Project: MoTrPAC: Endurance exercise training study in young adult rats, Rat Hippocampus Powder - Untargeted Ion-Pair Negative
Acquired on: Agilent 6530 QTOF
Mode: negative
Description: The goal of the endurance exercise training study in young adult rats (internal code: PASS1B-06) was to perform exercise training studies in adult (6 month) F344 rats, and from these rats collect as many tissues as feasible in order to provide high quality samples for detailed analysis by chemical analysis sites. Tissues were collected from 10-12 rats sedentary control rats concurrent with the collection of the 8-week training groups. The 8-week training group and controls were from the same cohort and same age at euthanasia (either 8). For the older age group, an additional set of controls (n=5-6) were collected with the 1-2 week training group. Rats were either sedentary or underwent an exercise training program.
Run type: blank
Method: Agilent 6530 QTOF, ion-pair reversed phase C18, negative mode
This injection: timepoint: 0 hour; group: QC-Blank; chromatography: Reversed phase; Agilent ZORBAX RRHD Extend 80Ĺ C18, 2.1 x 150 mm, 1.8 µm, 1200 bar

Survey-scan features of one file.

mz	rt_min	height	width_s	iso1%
594.930	0.44	8.8e2	14	-
720.895	0.44	7.4e2	16	-
536.924	0.45	8.1e2	10	-
630.870	0.45	8.1e2	21	-
634.927	0.47	1.1e3	15	-
478.985	0.47	9.5e2	13	-
620.920	0.47	9.1e2	6	-
452.917	0.47	8.4e2	8	-
572.941	0.50	1.1e3	5	-
656.948	0.50	1.1e3	24	-
698.946	0.50	1.0e3	10	-
722.951	0.50	9.2e2	35	-
410.936	0.50	9.2e2	26	-
676.937	0.50	8.1e2	37	-
530.912	0.50	7.9e2	10	-
568.924	0.50	7.2e2	10	-
346.296	0.50	7.1e2	17	-
714.873	0.50	7.0e2	13	-
798.924	0.50	6.8e2	10	-
720.973	0.50	6.7e2	15	-
576.933	0.52	1.1e3	5	-
394.961	0.52	1.1e3	8	-
494.933	0.52	1.0e3	34	-
554.880	0.52	8.5e2	11	-
660.924	0.52	8.0e2	14	-
644.983	0.52	7.8e2	4	-
296.185	0.52	7.6e2	9	-
374.927	0.52	7.5e2	12	-
372.170	0.52	7.0e2	12	-
774.912	0.53	8.8e2	25	-
738.893	0.53	8.4e2	7	-
776.893	0.53	8.0e2	10	-
694.915	0.53	7.7e2	17	-
554.972	0.53	7.5e2	16	-
816.901	0.53	6.7e2	6	-
710.873	0.55	8.7e2	14	-
481.988	0.55	7.7e2	13	-
410.940	0.55	7.4e2	8	-
644.951	0.55	7.0e2	11	-
616.934	0.57	1.4e3	7	-
176.988	0.57	8.4e2	11	-
642.946	0.57	7.1e2	13	-
716.924	0.58	9.7e2	10	-
762.950	0.58	6.9e2	8	-
628.990	0.60	7.4e2	14	-
548.886	0.62	8.8e2	28	-
580.936	0.62	7.1e2	8	-
616.925	0.63	1.4e3	15	-
578.935	0.65	1.0e3	21	-
451.027	0.65	9.4e2	17	-
780.956	0.65	7.9e2	16	-
782.929	0.65	7.6e2	13	-
810.860	0.65	6.8e2	14	-
528.903	0.67	1.0e3	25	-
652.906	0.67	9.3e2	12	68
720.961	0.67	7.8e2	7	-
602.973	0.67	6.8e2	9	-
528.898	0.68	1.3e3	13	-
594.938	0.68	1.3e3	12	-
716.936	0.68	1.1e3	16	-
316.978	0.68	9.8e2	16	-
572.938	0.68	8.6e2	13	-
513.956	0.68	8.1e2	13	-
622.972	0.70	1.4e3	30	-
698.933	0.70	1.3e3	17	-
557.972	0.70	1.0e3	23	-
656.945	0.70	9.7e2	9	-
636.960	0.70	8.4e2	7	-
738.950	0.70	7.0e2	10	-
158.939	0.72	1.7e3	12	-
734.917	0.72	1.3e3	18	-
550.889	0.72	1.1e3	38	-
536.914	0.72	1.1e3	26	-
650.928	0.72	1.0e3	11	-
399.323	0.72	9.6e2	9	-
618.924	0.72	9.5e2	12	-
798.935	0.72	8.8e2	6	-
596.957	0.72	8.8e2	18	-
816.912	0.72	8.3e2	16	-
468.886	0.72	8.0e2	13	-
352.949	0.72	6.7e2	15	-
558.957	0.73	1.5e3	22	-
576.937	0.73	1.4e3	27	-
734.902	0.73	9.2e2	33	-
698.957	0.73	8.3e2	15	-
1038.918	0.73	7.5e2	10	-
612.906	0.75	1.2e3	20	-
283.264	0.75	1.2e3	6	-
634.883	0.75	1.1e3	16	-
594.931	0.75	8.0e2	18	-
716.887	0.77	9.8e2	15	-
636.875	0.77	9.3e2	18	-
446.907	0.77	8.1e2	6	-
368.917	0.77	7.2e2	20	-
622.931	0.77	6.9e2	10	-
658.939	0.78	1.3e3	35	-
694.905	0.78	1.3e3	20	-
632.955	0.80	1.0e3	22	-
738.882	0.82	8.5e2	8	-
550.951	0.83	9.5e2	11	-
432.954	0.83	6.8e2	12	-
554.879	0.85	9.5e2	14	-
736.900	0.85	7.8e2	13	-
638.881	0.85	7.6e2	6	-
387.025	0.85	7.4e2	19	-
532.978	0.85	6.6e2	11	-
628.871	0.87	1.2e3	33	-
236.972	0.87	1.0e3	10	-
690.915	0.87	9.3e2	19	-
714.956	0.87	8.8e2	17	-
530.905	0.87	7.3e2	15	-
708.888	0.87	7.0e2	17	-
596.947	0.88	1.1e3	9	-
494.936	0.88	9.5e2	17	-
570.921	0.88	8.0e2	15	-
572.940	0.88	7.5e2	8	-
390.965	0.90	7.4e2	18	-
1038.934	0.92	9.1e2	25	-
696.904	0.92	6.6e2	10	-
532.922	0.93	1.7e3	5	-
436.946	0.93	1.1e3	25	-
216.854	0.93	1.0e3	21	-
394.959	0.93	8.7e2	20	-
450.915	0.93	8.5e2	19	-
632.879	0.93	8.1e2	9	-
482.980	0.95	1.3e3	23	-
517.957	0.95	1.0e3	9	-
528.898	0.95	9.7e2	7	-
512.930	0.95	9.4e2	25	-
458.970	0.95	9.1e2	10	-
608.908	0.95	8.2e2	6	-
704.975	0.95	7.6e2	46	-
1062.024	0.95	7.5e2	9	-
410.936	0.95	7.4e2	14	-
756.942	0.97	1.0e3	22	-
435.955	0.97	8.0e2	7	-
626.878	0.97	7.0e2	6	-
636.968	0.97	6.8e2	7	-
299.007	0.98	2.0e3	4	-
534.920	0.98	1.8e3	53	-
716.932	0.98	1.1e3	6	-
730.987	1.03	2.0e3	5	-
825.991	1.05	1.4e3	5	-
1133.002	1.07	1.9e3	4	-
889.116	1.07	1.6e3	4	-
1114.991	1.08	2.0e3	6	-
526.971	1.10	1.9e3	9	-
478.971	1.10	1.6e3	11	-
722.954	1.13	1.6e3	5	-
700.925	1.13	1.4e3	5	-
540.969	1.15	1.9e3	4	-
374.991	1.15	1.5e3	6	-
674.945	1.15	1.5e3	5	-
616.921	1.17	2.1e3	4	-
398.981	1.17	2.1e3	6	-
456.995	1.17	1.8e3	4	-
434.950	1.17	1.6e3	4	-
1038.932	1.17	1.0e3	7	-
694.908	1.17	8.1e2	4	-
692.915	1.18	1.3e3	4	-
216.853	1.20	1.0e3	7	-
107.045	1.23	1.8e3	5	-
255.233	1.25	1.1e3	7	-
965.997	1.32	7.0e2	16	-
1081.938	1.33	1.4e3	4	-
260.860	1.35	6.7e2	6	-
159.940	1.40	1.5e3	10	-
505.158	1.42	2.1e3	5	-
423.155	1.42	1.9e3	6	-
379.054	1.42	1.4e3	6	-
341.151	1.42	1.2e3	4	-
479.053	1.42	1.2e3	9	-
643.061	1.42	1.2e3	7	-
214.181	1.42	1.1e3	7	-
587.161	1.42	9.7e2	4	-
399.320	1.42	9.6e2	8	-
100.934	1.42	9.6e2	14	-
599.116	1.42	8.5e2	4	-
681.118	1.42	8.5e2	6	-
717.088	1.42	6.9e2	8	-
619.044	1.43	2.1e3	11	-
279.078	1.43	2.0e3	6	-
485.071	1.43	1.7e3	10	-
579.026	1.43	1.4e3	9	-
203.092	1.43	1.4e3	8	-
121.088	1.43	1.4e3	5	-
455.039	1.43	1.4e3	4	-
519.070	1.43	1.4e3	11	-
661.031	1.43	1.3e3	13	-
283.264	1.43	1.2e3	8	-
581.022	1.43	1.1e3	6	-
625.059	1.43	1.1e3	8	-
61.989	1.43	1.1e3	12	-
346.295	1.43	1.0e3	7	-
403.067	1.43	1.0e3	12	-
701.044	1.43	8.7e2	10	-
629.147	1.43	8.3e2	6	-
743.029	1.43	7.9e2	6	-
737.015	1.43	7.9e2	8	-
761.001	1.43	7.4e2	6	-
